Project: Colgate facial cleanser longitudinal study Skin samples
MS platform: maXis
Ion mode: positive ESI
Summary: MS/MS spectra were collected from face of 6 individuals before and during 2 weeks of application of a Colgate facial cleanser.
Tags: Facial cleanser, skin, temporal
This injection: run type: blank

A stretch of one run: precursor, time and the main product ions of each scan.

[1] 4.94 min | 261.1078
picco 107.0874: 7, picco 136.9258: 5, picco 140.0025: 8, picco 145.0812: 23, picco 151.1009: 10, picco 173.1163: 14, picco 174.1125: 8, picco 189.1325: 7, picco 197.1550: 9, picco 199.1418: 7, picco 209.1545: 9, picco 225.1821: 13, picco 245.0699: 7, picco 245.1012: 8, picco 257.0687: 8, picco 259.1315: 10, picco 259.1623: 8, picco 261.1077: 100.

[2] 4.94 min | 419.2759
picco 122.0315: 16, picco 166.0925: 12, picco 168.0788: 17, picco 169.0883: 24, picco 183.0994: 31, picco 193.0484: 14, picco 218.1346: 13, picco 227.0698: 14, picco 229.1061: 15, picco 237.1258: 15, picco 239.0944: 14, picco 253.1863: 17, picco 258.1232: 13, picco 400.2377: 13, picco 401.2575: 37, picco 417.2332: 40, picco 417.2562: 48, picco 419.2715: 100.

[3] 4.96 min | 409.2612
picco 99.0492: 27, picco 108.0916: 22, picco 111.0826: 33, picco 113.0553: 21, picco 171.1316: 28, picco 193.0771: 26, picco 231.1418: 30, picco 261.1847: 22, picco 268.1785: 21, picco 294.1804: 24, picco 296.1557: 37, picco 308.2375: 21, picco 317.2106: 25, picco 373.2353: 25, picco 373.2757: 21, picco 391.2892: 30, picco 393.2594: 31, picco 407.2355: 100.

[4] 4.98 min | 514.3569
picco 171.1375: 100, picco 172.1416: 10, picco 497.3318: 19, picco 498.3277: 6, picco 514.3575: 47.

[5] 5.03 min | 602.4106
picco 117.0903: 6, picco 122.0697: 3, picco 125.0993: 5, picco 133.0847: 5, picco 171.1376: 100, picco 172.1386: 13, picco 175.1267: 3, picco 251.1642: 3, picco 293.1252: 4, picco 303.2204: 4, picco 397.2271: 3, picco 585.3790: 10, picco 602.4159: 61.

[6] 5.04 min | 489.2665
picco 93.0674: 33, picco 109.0672: 16, picco 123.1151: 18, picco 127.0721: 14, picco 135.1047: 16, picco 173.1138: 18, picco 191.0629: 16, picco 199.0746: 16, picco 201.1572: 15, picco 283.0911: 17, picco 289.0702: 16, picco 291.1999: 20, picco 321.2067: 14, picco 408.3209: 15, picco 453.2719: 21, picco 461.2804: 18, picco 487.3058: 73, picco 489.2644: 100.

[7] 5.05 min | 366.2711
picco 93.0446: 4, picco 110.0731: 13, picco 156.0769: 28, picco 157.0835: 5, picco 170.0761: 4, picco 171.0977: 5, picco 189.1112: 3, picco 205.0107: 6, picco 210.1157: 4, picco 223.0752: 4, picco 258.7234: 4, picco 275.1470: 3, picco 308.2074: 4, picco 320.1572: 4, picco 336.1685: 4, picco 348.2538: 7, picco 349.2489: 5, picco 366.2737: 100.

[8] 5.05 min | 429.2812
picco 121.0411: 5, picco 163.1110: 6, picco 173.0893: 4, picco 175.1138: 5, picco 175.1474: 4, picco 179.1068: 4, picco 183.1204: 5, picco 201.1486: 5, picco 254.2505: 40, picco 257.1487: 4, picco 276.1972: 5, picco 298.2713: 9, picco 312.2580: 15, picco 355.2047: 5, picco 410.2530: 4, picco 413.2717: 6, picco 427.2321: 8, picco 429.2788: 100.

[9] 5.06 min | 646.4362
picco 109.1052: 16, picco 111.0183: 18, picco 171.1367: 100, picco 172.1402: 24, picco 191.0915: 14, picco 197.1514: 16, picco 227.1255: 25, picco 273.1176: 14, picco 327.1945: 16, picco 379.2211: 18, picco 441.2661: 24, picco 457.2431: 24, picco 459.2645: 23, picco 594.3381: 19, picco 611.3292: 18, picco 643.3370: 21, picco 644.3660: 19, picco 646.4288: 65.

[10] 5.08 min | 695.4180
picco 112.9968: 6, picco 129.1021: 5, picco 138.0915: 5, picco 156.0771: 6, picco 161.1261: 5, picco 172.1286: 5, picco 192.1087: 6, picco 251.1165: 7, picco 295.2252: 5, picco 317.2453: 5, picco 337.2522: 5, picco 660.4128: 5, picco 675.4244: 6, picco 677.5179: 5, picco 692.3622: 5, picco 693.3699: 9, picco 693.4505: 9, picco 695.4221: 100.

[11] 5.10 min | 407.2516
picco 98.0195: 8, picco 110.0701: 9, picco 171.1330: 10, picco 195.1407: 10, picco 219.1765: 10, picco 226.1463: 10, picco 236.1344: 8, picco 248.1603: 10, picco 305.2526: 12, picco 313.2249: 18, picco 315.1758: 9, picco 366.2626: 10, picco 373.0933: 12, picco 389.2031: 9, picco 389.2473: 22, picco 390.2339: 12, picco 405.2665: 13, picco 407.2514: 100.

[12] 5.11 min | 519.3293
picco 89.0597: 14, picco 123.0870: 12, picco 127.0783: 16, picco 159.1130: 13, picco 185.0984: 13, picco 273.1475: 18, picco 301.1820: 14, picco 304.1266: 14, picco 307.1983: 13, picco 317.1759: 20, picco 319.1966: 12, picco 351.2243: 11, picco 359.2189: 13, picco 401.2846: 12, picco 483.3010: 12, picco 501.3217: 15, picco 517.3185: 67, picco 519.3253: 100.

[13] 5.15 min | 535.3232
picco 177.0540: 18, picco 191.1467: 18, picco 199.1353: 13, picco 209.0899: 16, picco 225.1081: 15, picco 251.1236: 16, picco 277.1788: 14, picco 295.1395: 12, picco 307.1419: 15, picco 307.1855: 12, picco 323.1264: 13, picco 323.1890: 14, picco 417.2192: 13, picco 533.2149: 64, picco 533.2948: 38, picco 533.3372: 36, picco 533.3832: 39, picco 535.3247: 100.

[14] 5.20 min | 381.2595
picco 123.0391: 14, picco 123.0788: 16, picco 157.0996: 13, picco 161.0921: 18, picco 167.1411: 13, picco 173.0900: 13, picco 193.1206: 35, picco 203.1803: 18, picco 212.1260: 16, picco 219.1060: 18, picco 251.2010: 14, picco 292.2037: 18, picco 301.1355: 12, picco 361.2359: 32, picco 363.2558: 21, picco 379.2441: 56, picco 379.2698: 28, picco 381.2615: 100.

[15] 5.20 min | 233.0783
picco 141.0029: 10, picco 174.0548: 4, picco 183.0287: 7, picco 188.1011: 9, picco 217.1414: 3, picco 223.0664: 19, picco 230.8927: 4, picco 233.0753: 100.

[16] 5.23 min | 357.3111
picco 85.0314: 49, picco 111.0767: 29, picco 130.0482: 51, picco 147.1183: 28, picco 163.0703: 60, picco 199.0392: 32, picco 235.0831: 47, picco 237.2194: 40, picco 239.1676: 41, picco 252.1028: 36, picco 266.0566: 30, picco 270.2140: 33, picco 280.2338: 33, picco 295.1965: 26, picco 320.2599: 37, picco 337.1992: 40, picco 339.2074: 29, picco 357.3156: 100.

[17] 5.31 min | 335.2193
picco 95.0494: 8, picco 97.0616: 7, picco 123.0783: 7, picco 127.1128: 8, picco 174.1065: 7, picco 203.1286: 6, picco 207.1372: 5, picco 221.1182: 6, picco 267.1181: 7, picco 272.1708: 6, picco 288.2146: 5, picco 289.1772: 6, picco 292.1914: 5, picco 315.1632: 6, picco 319.2231: 9, picco 333.1808: 7, picco 333.2095: 9, picco 335.2180: 100.

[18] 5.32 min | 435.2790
picco 117.0683: 21, picco 183.1074: 19, picco 206.0961: 25, picco 209.0795: 25, picco 225.1120: 19, picco 231.1695: 20, picco 247.1391: 20, picco 255.1349: 20, picco 318.2723: 21, picco 355.2406: 22, picco 359.1806: 21, picco 365.1505: 21, picco 365.3373: 24, picco 415.2494: 19, picco 417.2644: 51, picco 433.2190: 23, picco 433.2555: 49, picco 435.2839: 100.

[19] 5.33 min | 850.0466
picco 205.1173: 7, picco 221.2017: 7, picco 228.9147: 7, picco 295.1520: 8, picco 299.9287: 13, picco 317.9412: 12, picco 351.1539: 7, picco 359.9410: 7, picco 385.0582: 6, picco 409.2538: 9, picco 523.9469: 14, picco 563.9729: 6, picco 583.9767: 8, picco 675.9892: 22, picco 807.9963: 100, picco 808.9987: 17, picco 846.4425: 6, picco 850.0537: 55.

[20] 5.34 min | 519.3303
picco 96.0908: 9, picco 149.0990: 11, picco 151.1166: 9, picco 225.1562: 9, picco 229.1672: 10, picco 235.1400: 9, picco 255.0802: 9, picco 320.2050: 10, picco 352.1793: 9, picco 393.2232: 9, picco 419.2623: 9, picco 449.2948: 9, picco 483.2927: 12, picco 485.3323: 14, picco 501.3234: 21, picco 504.3650: 10, picco 517.3345: 14, picco 519.3257: 100.

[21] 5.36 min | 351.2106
picco 111.1192: 9, picco 125.0196: 11, picco 141.1007: 10, picco 175.1451: 9, picco 183.0940: 8, picco 183.1120: 9, picco 189.0843: 10, picco 197.1333: 9, picco 203.1760: 8, picco 209.0856: 8, picco 209.1160: 9, picco 229.1963: 11, picco 237.1082: 11, picco 243.1753: 11, picco 297.1749: 9, picco 335.2291: 7, picco 349.1955: 14, picco 351.2106: 100.

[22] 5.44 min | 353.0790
picco 107.0807: 21, picco 153.0953: 20, picco 155.0844: 18, picco 173.1199: 18, picco 231.1503: 17, picco 237.1523: 20, picco 239.1639: 22, picco 241.2004: 24, picco 245.2179: 20, picco 261.2253: 32, picco 291.2030: 27, picco 300.0382: 18, picco 317.2516: 19, picco 318.1420: 19, picco 335.2227: 30, picco 336.1920: 16, picco 351.2159: 33, picco 353.0823: 100.

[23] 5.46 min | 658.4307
picco 278.2812: 10, picco 308.2940: 37, picco 309.3009: 7, picco 326.3040: 15, picco 344.3150: 100, picco 345.3190: 27, picco 346.3214: 4.

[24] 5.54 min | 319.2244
picco 98.0723: 4, picco 147.0778: 5, picco 163.1276: 5, picco 171.1440: 5, picco 225.2212: 4, picco 227.1310: 3, picco 235.2088: 5, picco 243.1900: 5, picco 265.1270: 6, picco 271.1686: 12, picco 272.1740: 5, picco 273.1723: 4, picco 280.2171: 4, picco 295.1938: 3, picco 299.2525: 3, picco 302.2238: 5, picco 317.2027: 6, picco 319.2236: 100.

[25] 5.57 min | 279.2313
picco 97.0904: 36, picco 109.0625: 43, picco 109.1035: 70, picco 111.1204: 43, picco 133.0632: 56, picco 135.1158: 80, picco 136.1223: 34, picco 147.1136: 51, picco 149.1299: 40, picco 189.1615: 36, picco 191.1785: 43, picco 203.1768: 41, picco 243.2039: 66, picco 244.2168: 32, picco 260.2108: 34, picco 261.1837: 44, picco 261.2263: 100, picco 263.2333: 33.

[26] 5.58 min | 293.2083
picco 135.0387: 11, picco 149.0991: 9, picco 153.0901: 9, picco 181.1211: 12, picco 189.1135: 11, picco 189.1619: 9, picco 207.1337: 9, picco 209.1119: 7, picco 212.0876: 8, picco 229.1477: 7, picco 239.1724: 17, picco 251.1482: 11, picco 259.2032: 15, picco 275.1942: 9, picco 277.2166: 22, picco 278.2103: 10, picco 291.1878: 27, picco 293.2078: 100.

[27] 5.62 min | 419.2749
picco 119.0833: 7, picco 132.0998: 7, picco 171.1356: 6, picco 177.1613: 7, picco 183.0968: 7, picco 197.0818: 6, picco 203.1245: 6, picco 215.1780: 7, picco 240.1002: 8, picco 241.1555: 6, picco 261.1130: 6, picco 287.1934: 6, picco 319.2278: 6, picco 321.1295: 6, picco 323.1707: 6, picco 366.2805: 6, picco 417.2565: 21, picco 419.2740: 100.

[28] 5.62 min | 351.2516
picco 135.0765: 21, picco 151.0735: 24, picco 163.1086: 27, picco 171.1138: 30, picco 172.1255: 25, picco 184.0735: 29, picco 187.1391: 23, picco 191.0681: 31, picco 191.1277: 26, picco 199.1671: 30, picco 223.1283: 26, picco 241.1956: 31, picco 259.2040: 23, picco 299.1023: 25, picco 305.2106: 25, picco 317.2440: 23, picco 349.2008: 28, picco 351.2513: 100.

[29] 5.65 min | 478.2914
picco 99.0501: 22, picco 125.0980: 19, picco 179.1065: 25, picco 187.1565: 35, picco 193.1253: 27, picco 199.1665: 100, picco 209.1567: 24, picco 217.1673: 28, picco 220.1415: 20, picco 333.2263: 23, picco 337.2763: 59, picco 459.2732: 22, picco 459.3111: 18, picco 461.2810: 20, picco 461.3272: 22, picco 475.3055: 26, picco 476.2679: 19, picco 478.2862: 86.

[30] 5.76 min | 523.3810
picco 117.0911: 33, picco 131.0877: 14, picco 157.1205: 100, picco 167.0726: 15, picco 167.0981: 14, picco 184.0704: 32, picco 191.1130: 16, picco 195.0896: 21, picco 211.1285: 16, picco 215.1645: 36, picco 216.1619: 19, picco 253.1549: 16, picco 288.2209: 14, picco 307.1002: 14, picco 351.1237: 15, picco 520.3329: 14, picco 521.3228: 27, picco 523.3841: 17.
